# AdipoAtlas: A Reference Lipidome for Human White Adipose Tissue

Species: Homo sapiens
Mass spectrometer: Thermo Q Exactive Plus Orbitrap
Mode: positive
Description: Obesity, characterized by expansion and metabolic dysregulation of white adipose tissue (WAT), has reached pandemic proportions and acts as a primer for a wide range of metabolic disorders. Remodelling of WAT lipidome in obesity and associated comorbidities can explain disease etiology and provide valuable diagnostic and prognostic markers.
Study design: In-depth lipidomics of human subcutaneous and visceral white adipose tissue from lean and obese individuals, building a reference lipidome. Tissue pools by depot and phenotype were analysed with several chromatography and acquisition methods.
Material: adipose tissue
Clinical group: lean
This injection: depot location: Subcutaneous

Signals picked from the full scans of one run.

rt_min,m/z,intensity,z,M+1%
12.57,231.116,1.0e7,-,-
12.57,141.000,8.0e6,-,-
12.57,146.980,4.6e6,-,-
12.58,226.952,3.2e6,-,-
12.59,158.027,2.7e7,-,-
12.59,216.085,1.5e7,-,-
12.60,149.023,2.7e6,-,-
12.61,647.559,2.3e6,1,40
12.66,158.027,2.5e7,1,7
12.66,144.982,1.1e7,-,-
12.66,103.956,2.8e6,-,-
12.73,226.952,2.9e6,-,-
12.74,118.087,2.4e6,-,-
12.76,158.027,2.7e7,-,-
12.76,146.980,5.3e6,-,-
12.82,103.132,1.1e7,-,-
12.82,118.087,2.7e6,-,-
12.83,141.000,8.8e6,-,-
12.83,144.982,1.0e7,-,-
12.83,103.956,2.7e6,-,-
12.84,146.980,5.2e6,-,-
12.84,214.084,2.4e6,-,-
12.85,144.982,1.1e7,-,-
12.86,226.952,2.9e6,-,-
12.86,118.087,2.5e6,-,-
12.88,158.027,2.7e7,1,7
12.88,215.089,2.5e6,-,-
12.89,118.087,2.3e6,-,-
12.90,144.982,9.8e6,-,-
12.90,125.986,2.0e6,-,-
12.94,118.087,2.6e6,-,-
12.95,158.027,2.7e7,-,-
12.95,144.982,1.0e7,-,-
12.96,141.000,8.5e6,-,-
12.96,226.952,3.1e6,-,-
12.97,103.956,2.7e6,-,-
13.02,226.952,3.0e6,-,-
13.02,100.076,4.4e6,-,-
13.04,118.087,2.4e6,-,-
13.04,214.084,2.4e6,-,-
13.08,144.982,1.1e7,-,-
13.08,146.980,4.9e6,-,-
13.11,158.027,2.6e7,-,-
13.11,141.000,7.6e6,-,-
13.11,118.087,2.3e6,-,-
13.11,710.629,2.0e6,-,-
13.12,103.956,2.7e6,-,-
13.12,215.089,2.3e6,-,-
13.14,715.585,2.0e6,1,48
13.15,146.980,4.7e6,-,-
13.15,216.085,1.5e7,-,-
13.16,158.027,2.6e7,1,7
13.16,149.023,2.8e6,-,-
13.17,214.084,2.6e6,-,-
13.20,103.956,2.8e6,-,-
13.21,118.087,2.7e6,-,-
13.24,103.956,2.6e6,-,-
13.26,214.084,2.6e6,-,-
13.28,141.000,8.2e6,1,7
13.28,159.030,1.9e6,-,-
13.29,215.089,2.3e6,-,-
13.29,214.095,2.3e6,1,10
13.32,226.952,3.2e6,-,-
13.33,103.956,2.8e6,1,3
13.34,141.000,8.2e6,-,-
13.35,118.087,2.5e6,-,-
13.36,103.956,2.8e6,-,-
13.37,215.089,2.4e6,-,-
13.39,158.027,2.8e7,-,-
13.39,146.980,5.1e6,-,-
13.40,214.085,2.5e6,-,-
13.44,100.076,4.4e6,-,-
13.45,149.023,2.7e6,-,-
13.48,215.089,2.3e6,-,-
13.50,141.000,8.0e6,-,-
13.52,214.084,2.4e6,-,-
13.53,158.027,2.6e7,-,-
13.53,141.000,7.8e6,-,-
13.53,118.087,2.5e6,-,-
13.53,103.956,2.9e6,-,-
13.53,214.095,2.3e6,1,9
13.54,215.089,2.4e6,-,-
13.54,214.085,2.2e6,-,-
13.60,141.000,8.4e6,-,-
13.64,226.952,3.1e6,-,-
13.66,149.023,2.8e6,-,-
13.69,103.956,2.8e6,-,-
13.70,118.087,2.4e6,-,-
13.71,141.000,8.0e6,-,-
13.71,146.980,4.9e6,-,-
13.71,214.085,1.9e6,-,-
13.74,103.956,2.9e6,-,-
13.74,741.600,2.4e6,-,-
13.75,141.000,7.9e6,-,-
13.78,214.084,2.4e6,-,-
13.78,757.574,2.2e6,1,49
13.79,736.645,2.0e6,1,57
13.79,146.980,4.5e6,-,-
13.79,199.189,2.4e6,1,6
13.80,141.000,8.1e6,-,-
